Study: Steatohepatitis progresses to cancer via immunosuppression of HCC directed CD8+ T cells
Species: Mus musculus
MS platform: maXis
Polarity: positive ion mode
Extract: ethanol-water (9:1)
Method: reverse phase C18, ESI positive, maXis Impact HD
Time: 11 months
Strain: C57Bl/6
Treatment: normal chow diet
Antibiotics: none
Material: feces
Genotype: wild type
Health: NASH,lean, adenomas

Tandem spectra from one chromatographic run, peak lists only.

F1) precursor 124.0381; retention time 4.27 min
WEAK [up to 15%]	124.0835 123.0208
STRONG [over 15%]	124.0382 123.0538

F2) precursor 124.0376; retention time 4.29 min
WEAK [up to 15%]	96.0451
STRONG [over 15%]	124.0377

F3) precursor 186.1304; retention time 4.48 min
WEAK [up to 15%]	153.0102 98.9750 129.0564 144.9819 161.9641 146.0161 90.9481 162.0310 84.9608 140.9935 165.1146 143.9946 157.0637 158.0076
STRONG [over 15%]	163.1147 186.1283 181.1277 164.0267

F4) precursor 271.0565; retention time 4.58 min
WEAK [up to 15%]	233.1317 226.1440 214.1113 261.8762 185.0315 93.0679 240.1204 181.0881 188.0793 229.9393 209.0295 224.1568 186.0340 222.1098 165.1128 120.0761 100.9440
STRONG [over 15%]	271.0572

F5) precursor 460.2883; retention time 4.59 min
WEAK [up to 15%]	95.0730 345.2249 390.0607 458.2549 437.0857 409.0865 225.1579 239.1855 417.0990
STRONG [over 15%]	148.0587 130.0483 295.2241 304.0884 442.2754 460.2926 244.1334 149.0656 416.6529

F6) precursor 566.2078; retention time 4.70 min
WEAK [up to 15%]	428.2195 526.1814 371.2601 391.2026 563.3450 411.2150 425.2018 563.2121 355.2549
STRONG [over 15%]	543.1923 427.2141 445.2286 409.2042 544.1930 525.1855 446.2256 463.2325 545.1933

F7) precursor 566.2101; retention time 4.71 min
WEAK [up to 15%]	446.2219 428.2216 409.2094 463.2416 546.2027 371.2592 526.1806 339.1594 545.1806 503.1744 563.3084 544.1127 547.3195
STRONG [over 15%]	543.1920 427.2131 445.2238 525.1813 544.1959

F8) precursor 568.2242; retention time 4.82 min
WEAK [up to 15%]	528.2009 412.2215 509.1842 547.2105 465.2521 491.1771 430.2408 394.2100 448.2403 529.1993 355.2590
STRONG [over 15%]	545.2062 527.1984 411.2177 429.2298 393.2109 447.2404 546.2111

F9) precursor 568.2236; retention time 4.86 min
WEAK [up to 15%]	430.2332 394.2108 491.1747 547.2044 529.1910 465.2511 413.2285 357.1777
STRONG [over 15%]	545.2083 411.2187 527.2000 429.2282 393.2099 447.2417 528.1997 546.2084 412.2228 509.1898

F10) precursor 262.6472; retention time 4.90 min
STRONG [over 15%]	206.1114 233.1294 251.1376 261.1267 224.1266 107.0877 217.0692 203.0944 157.0707 215.1133 183.0897 241.0881 243.1405 84.0557 190.0883 177.0311 194.0981 168.0820

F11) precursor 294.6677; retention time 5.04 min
STRONG [over 15%]	223.1095 214.1002 121.0984 131.9747 232.0753 143.0871 113.9594 95.0856 154.9886 235.1190 282.1419 131.0868 259.1645 160.1203 165.0546 179.0643 265.1940 215.1010

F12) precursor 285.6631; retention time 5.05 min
WEAK [up to 15%]	159.1136 197.1098 200.1120 245.1402 191.1007 218.1196 172.0830
STRONG [over 15%]	224.1239 242.1327 215.1190 233.1281 260.1425 251.1383 283.1603 272.1553 274.1572 263.1461 206.1123

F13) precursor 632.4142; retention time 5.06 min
WEAK [up to 15%]	448.2454 373.2726 465.2502 466.2571 629.3211 356.2578 430.2286 319.2369 337.2627 411.2225 614.3988 597.9236 623.4292 483.2683
STRONG [over 15%]	632.4135 355.2625 447.2398 429.2314

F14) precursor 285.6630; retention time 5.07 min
WEAK [up to 15%]	200.1065 218.1214 236.1317 269.1949 207.1122
STRONG [over 15%]	224.1232 215.1190 251.1378 233.1267 272.1580 206.1123 263.1483 242.1329 274.1523 260.1479 254.1406 283.1599 197.1094

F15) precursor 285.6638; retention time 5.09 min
STRONG [over 15%]	224.1234 233.1272 215.1165 274.1555 272.1532 242.1346 251.1374 271.1184 263.1563 283.1625 178.0953 254.1426 284.1624 173.0932 206.1097 245.1409 159.1201 196.0928

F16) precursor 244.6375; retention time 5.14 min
WEAK [up to 15%]	200.1066 197.0989 163.0433 160.0714 161.9648 119.0074 145.1015 178.1015 232.1229 191.0782 211.1438
STRONG [over 15%]	233.1294 242.1328 215.1185 224.1233 206.1104 233.0834 225.1249

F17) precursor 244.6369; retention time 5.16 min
WEAK [up to 15%]	206.1165 104.0114 93.0679 166.0721
STRONG [over 15%]	232.1192 233.1266 241.1274 224.1246 214.1078 242.1361 223.1127 184.0947 159.1133 145.1091 210.1192 148.0900 196.1017 209.1173

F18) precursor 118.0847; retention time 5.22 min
WEAK [up to 15%]	98.0167 107.0225 116.0467
STRONG [over 15%]	118.0839

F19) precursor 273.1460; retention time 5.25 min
WEAK [up to 15%]	120.9636 171.1119 172.9602 174.0794 139.0525 263.1445 251.1207 175.1461 233.0917 249.1259
STRONG [over 15%]	224.1228 215.1172 233.1270 206.1122 86.0929 193.0978 241.1101 271.1235

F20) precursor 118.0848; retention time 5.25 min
WEAK [up to 15%]	117.9642 118.1240 117.0589
STRONG [over 15%]	118.0853

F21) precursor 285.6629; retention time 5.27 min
WEAK [up to 15%]	283.1579 191.1030 245.1380 188.1021 225.1274 159.1151 181.0825 251.1442
STRONG [over 15%]	224.1225 215.1179 233.1271 272.1523 263.1472 254.1450 242.1329 206.1131 260.1436 274.1557

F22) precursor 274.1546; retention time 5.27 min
WEAK [up to 15%]	131.0833 262.8181 154.0669 199.1463 205.1000 235.1174 238.0641 131.9652
STRONG [over 15%]	224.1233 233.1271 263.1490 215.1136 260.1396 113.9604 183.0833 178.0992 272.1596 159.1189

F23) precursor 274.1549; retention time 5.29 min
STRONG [over 15%]	272.1464 263.1459 224.1264 143.0869 223.1023 233.1324 85.0626 260.1443 215.1193 195.1337 236.1371 224.1003 170.0845 195.1044 263.1078 216.1126 261.0200 105.0694

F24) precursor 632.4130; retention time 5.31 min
WEAK [up to 15%]	448.2410 429.2281 411.2181 479.2927 241.0994 623.3999 430.2298 626.3376 562.9491 169.0856 630.6373 477.7747 570.2109 147.1159 164.1518
STRONG [over 15%]	632.4125 447.2407 465.2456

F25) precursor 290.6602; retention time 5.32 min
WEAK [up to 15%]	230.0830 206.0857 169.1017 252.1306 288.1545 261.1446 159.1186 215.1120 259.1453 100.9871 214.0948 279.0995 83.0852 134.0401
STRONG [over 15%]	279.1515 281.1199 213.1731 113.9639

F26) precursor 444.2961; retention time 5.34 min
WEAK [up to 15%]	409.3542 442.3248 157.1199 149.0559 251.0851 81.0695 440.1918 123.1209 204.9809 321.0362 187.1297 425.2753
STRONG [over 15%]	148.0576 130.0494 279.2304 297.2419 102.0560 413.0843

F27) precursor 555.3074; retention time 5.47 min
WEAK [up to 15%]	130.0477 146.0321 130.0921 553.2797 225.1368 439.9884 542.3230 450.1664 131.1332 148.0582 133.0966 175.1441 350.7244 511.2981 124.0449 220.8710
STRONG [over 15%]	555.3063 119.0867

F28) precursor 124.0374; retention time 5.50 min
WEAK [up to 15%]	83.0578 107.0851
STRONG [over 15%]	124.0380

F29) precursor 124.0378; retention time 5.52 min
WEAK [up to 15%]	115.9441
STRONG [over 15%]	124.0380

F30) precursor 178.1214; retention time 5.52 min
WEAK [up to 15%]	139.0807 167.0252 98.9756 131.0010 149.0084 168.0498 137.9206 151.0064 152.0193
STRONG [over 15%]	178.1189

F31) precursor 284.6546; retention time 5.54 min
WEAK [up to 15%]	250.1321 266.2408 238.0716 217.1148 209.0445 244.1279 205.1004 148.0432 186.0963 203.0998
STRONG [over 15%]	232.1200 223.1152 214.1113 253.1361 262.1418 241.1226 273.1465 271.1485

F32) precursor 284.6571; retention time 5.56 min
STRONG [over 15%]	253.1340 223.1168 241.1261 214.1085 283.1469 205.1038 232.1126 262.1474 189.0861 220.1116 232.2640 109.1053 148.9478 243.1278 255.1006 111.0770 234.1286 164.1218

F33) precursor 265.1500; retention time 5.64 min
WEAK [up to 15%]	217.0702 203.0997 225.1258 84.0905 245.1406 159.0117 164.0730 105.0678 121.0395 176.0800 169.0795
STRONG [over 15%]	224.1232 242.1342 233.1268 254.1451 215.1176 263.1451 234.1260

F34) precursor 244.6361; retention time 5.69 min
WEAK [up to 15%]	215.1173 239.1792 236.9350 169.0733 149.0576 185.0892 144.0993 237.0760 231.0938 101.0286 169.1032
STRONG [over 15%]	242.1317 233.1271 224.1228 81.0685 170.0753 206.1128 234.1300

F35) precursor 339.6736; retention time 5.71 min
WEAK [up to 15%]	149.1308 321.3905 322.1344 249.1221 234.1418 311.1654 329.1672 308.1466 319.1622 227.1331 279.1380 313.1157
STRONG [over 15%]	316.6587 317.1582 305.1556 328.1628 328.6707 317.6679

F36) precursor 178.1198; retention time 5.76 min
WEAK [up to 15%]	119.0459 130.9983 155.9723 139.0277 149.0126 92.0519 74.9300
STRONG [over 15%]	178.1195

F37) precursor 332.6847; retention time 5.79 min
WEAK [up to 15%]	225.1161 292.1654 239.1535 107.0846 233.1534 93.0698 227.1996 261.2251 307.1234
STRONG [over 15%]	271.1414 280.1482 262.1382 240.1435 321.1741 282.1461 258.1598 289.1160 279.2279

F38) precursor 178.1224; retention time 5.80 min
STRONG [over 15%]	148.0028 167.0240 117.0696 97.9902 149.0106 153.9367 130.1204 90.9473 159.0086 119.0408 133.0262 136.0808

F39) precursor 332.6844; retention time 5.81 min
WEAK [up to 15%]	221.1135 283.1563 219.1438 258.1572 321.1798 119.0842 281.1535 322.1805 233.1571 121.0974 310.1749
STRONG [over 15%]	280.1487 271.1451 262.1389 257.1491 292.1591 253.1376 309.6691

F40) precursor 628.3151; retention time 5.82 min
WEAK [up to 15%]	342.1418 200.1438 587.2710 541.2410 543.2851 500.2343
STRONG [over 15%]	605.2982 541.2870 606.3036 479.2772 624.3207 559.3007 489.2882 623.2941 497.3079 505.2599 523.2711 585.2650

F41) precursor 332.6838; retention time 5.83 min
STRONG [over 15%]	271.1465 262.1397 321.6717 280.1457 321.1746 279.2533 297.2427 249.1443 244.1428 309.6672 81.0690 173.1318 266.9843 275.1046 159.1178 188.0896 303.1378 123.1120

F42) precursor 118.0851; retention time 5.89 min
WEAK [up to 15%]	117.1358 117.9511
STRONG [over 15%]	118.0854

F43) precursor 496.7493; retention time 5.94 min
WEAK [up to 15%]	476.7339 476.0462 175.1428 404.4755 170.9950 355.2114 146.0758 207.1789 495.1841 139.1178 155.0872 331.1952 428.2054
STRONG [over 15%]	485.2426 485.7422 476.2370 451.0782 305.0096

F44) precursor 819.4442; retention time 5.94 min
WEAK [up to 15%]	299.0724 269.0631 362.0817 634.3218 233.1934 606.3700 343.0611 757.0887 121.0166 271.0735 318.1837 817.4528 465.2555 817.5206 536.2996 766.3964
STRONG [over 15%]	819.4503 361.0735

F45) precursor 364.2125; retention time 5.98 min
WEAK [up to 15%]	115.0404 245.0532 356.7343 133.1044 343.9449 354.2104 325.6756
STRONG [over 15%]	352.7058 353.2124 158.9969 157.0997 177.0056 343.6972 220.1447 332.1972 154.1310 362.2575 323.6917

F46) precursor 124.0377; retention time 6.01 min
WEAK [up to 15%]	122.0267 80.0488 116.9910 84.0446
STRONG [over 15%]	124.0371

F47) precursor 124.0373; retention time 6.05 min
WEAK [up to 15%]	103.0341 96.0440 115.9653 78.0329 113.9577
STRONG [over 15%]	124.0389

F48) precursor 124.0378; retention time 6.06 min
WEAK [up to 15%]	79.0532 102.9673 80.0476 97.0237 81.0655
STRONG [over 15%]	124.0373

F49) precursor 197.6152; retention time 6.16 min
WEAK [up to 15%]	168.1038 177.1037 99.0775 175.0327 156.0783 95.0881 196.1147 185.1012 83.0861 149.0701
STRONG [over 15%]	186.1067 195.1138 158.0779 126.0615 121.0987 151.0706 173.9828 133.0501

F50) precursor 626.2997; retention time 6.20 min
WEAK [up to 15%]	540.2737 557.2759 525.2134 558.2791 606.2993 524.3032 592.3816 452.2124 623.3690 336.7296
STRONG [over 15%]	603.2893 575.2869 593.3022 576.2877 604.2826 539.2704 576.2402 621.2935

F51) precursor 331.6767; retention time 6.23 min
WEAK [up to 15%]	134.1075 180.0602
STRONG [over 15%]	270.1380 266.1540 288.1460 248.1353 239.1345 320.1678 147.1167 318.1733 309.1611 133.0324 119.0818 319.6819 167.0396 279.1385 200.0991 322.6515

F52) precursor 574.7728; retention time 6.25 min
WEAK [up to 15%]	554.2499 554.7693 279.0311 526.5069 335.0267 261.0280 425.0803 563.1835 559.1307 564.7648 482.0963 531.3229 563.6739 404.4914 142.9345
STRONG [over 15%]	563.2634 563.7686 481.0852

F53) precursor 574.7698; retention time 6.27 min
WEAK [up to 15%]	149.1302 221.0322 337.0280 541.5873 520.2333 191.1708 355.2633 445.2029
STRONG [over 15%]	563.2598 563.7646 564.2589 526.5027 481.0857 573.2658 279.0405 425.1003 161.1270 565.2561

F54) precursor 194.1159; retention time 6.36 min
WEAK [up to 15%]	128.0219 149.0163 127.9981 140.8789 182.0430 155.1107 89.0565 161.0607 123.0771 143.0768 172.9751 95.0457 121.0263 184.9914
STRONG [over 15%]	194.1149 135.0424

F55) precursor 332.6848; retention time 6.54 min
WEAK [up to 15%]	226.1413 149.0929 312.6718 250.1516 263.0670 213.0446 275.1689
STRONG [over 15%]	262.1386 271.1419 240.1421 249.1469 280.1512 227.1512 330.7130 312.1735 227.0605 189.1610 295.1218

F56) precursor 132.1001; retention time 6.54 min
WEAK [up to 15%]	113.9730 112.0301 109.0253 87.0988 101.0130 115.9624 108.9309
STRONG [over 15%]	132.1006 86.0961

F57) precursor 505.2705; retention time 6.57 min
WEAK [up to 15%]	411.3278 76.0216 441.3241 440.3151 105.0690 191.1446 485.3027 173.1292 115.0559
STRONG [over 15%]	505.2738 179.0472 162.0203 203.1731 457.3312 131.0821 475.2257 486.3399 439.3225

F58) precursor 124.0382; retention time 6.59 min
WEAK [up to 15%]	113.9619 116.9703 83.0569 84.9604 82.9996
STRONG [over 15%]	124.0371

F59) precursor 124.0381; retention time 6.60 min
WEAK [up to 15%]	116.9721 98.0810
STRONG [over 15%]	124.0370

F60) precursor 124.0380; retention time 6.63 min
WEAK [up to 15%]	91.0158 80.0477 108.0439 96.0425 116.9714 122.0236
STRONG [over 15%]	124.0376
